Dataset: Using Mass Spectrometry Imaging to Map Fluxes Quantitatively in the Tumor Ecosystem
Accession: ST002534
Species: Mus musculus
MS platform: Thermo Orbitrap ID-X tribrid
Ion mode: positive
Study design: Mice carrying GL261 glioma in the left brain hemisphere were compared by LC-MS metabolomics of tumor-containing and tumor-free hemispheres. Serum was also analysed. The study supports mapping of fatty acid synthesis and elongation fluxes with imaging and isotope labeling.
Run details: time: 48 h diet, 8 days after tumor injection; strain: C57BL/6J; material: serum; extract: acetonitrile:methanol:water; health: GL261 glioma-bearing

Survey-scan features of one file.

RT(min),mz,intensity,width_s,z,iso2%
3.60,120.075,3.4e4,15,-,-
3.60,118.067,3.3e4,17,-,-
3.60,116.037,3.3e4,28,-,-
3.60,404.218,3.0e4,19,-,-
3.60,166.078,3.0e4,11,-,-
3.60,155.107,2.8e4,32,-,-
3.60,470.238,2.7e4,21,-,-
3.60,173.408,2.7e4,19,-,-
3.60,488.249,2.5e4,28,-,-
3.60,580.290,2.3e4,21,-,-
3.60,144.986,2.3e4,19,-,-
3.60,536.394,2.2e4,21,-,-
3.60,175.079,2.2e4,11,-,-
3.60,189.087,2.0e4,53,-,-
3.60,334.186,2.0e4,30,-,-
3.60,269.034,1.9e4,21,-,-
3.60,472.254,1.9e4,25,-,-
3.60,574.286,1.7e4,13,-,-
3.60,528.280,1.7e4,23,-,-
3.60,558.291,1.7e4,15,-,-
3.60,213.148,1.7e4,32,-,-
3.60,255.159,1.7e4,34,-,-
3.60,148.076,1.6e4,15,-,-
3.60,209.117,1.6e4,32,-,-
3.60,602.317,1.6e4,15,-,-
3.60,149.132,1.5e4,32,-,-
3.60,410.217,1.5e4,13,-,-
3.60,414.212,1.5e4,21,-,-
3.60,210.112,1.5e4,21,-,-
3.60,145.979,1.5e4,36,-,-
3.60,540.280,1.5e4,13,-,-
3.60,403.232,1.4e4,15,-,-
3.60,163.112,1.4e4,17,-,-
3.60,512.249,1.3e4,11,-,-
3.60,185.117,1.3e4,25,-,-
3.60,149.023,1.3e4,28,-,-
3.60,132.081,1.2e4,23,-,-
3.60,147.092,1.2e4,36,-,-
3.60,361.366,1.1e4,85,-,-
3.60,75.010,1.1e4,30,-,-
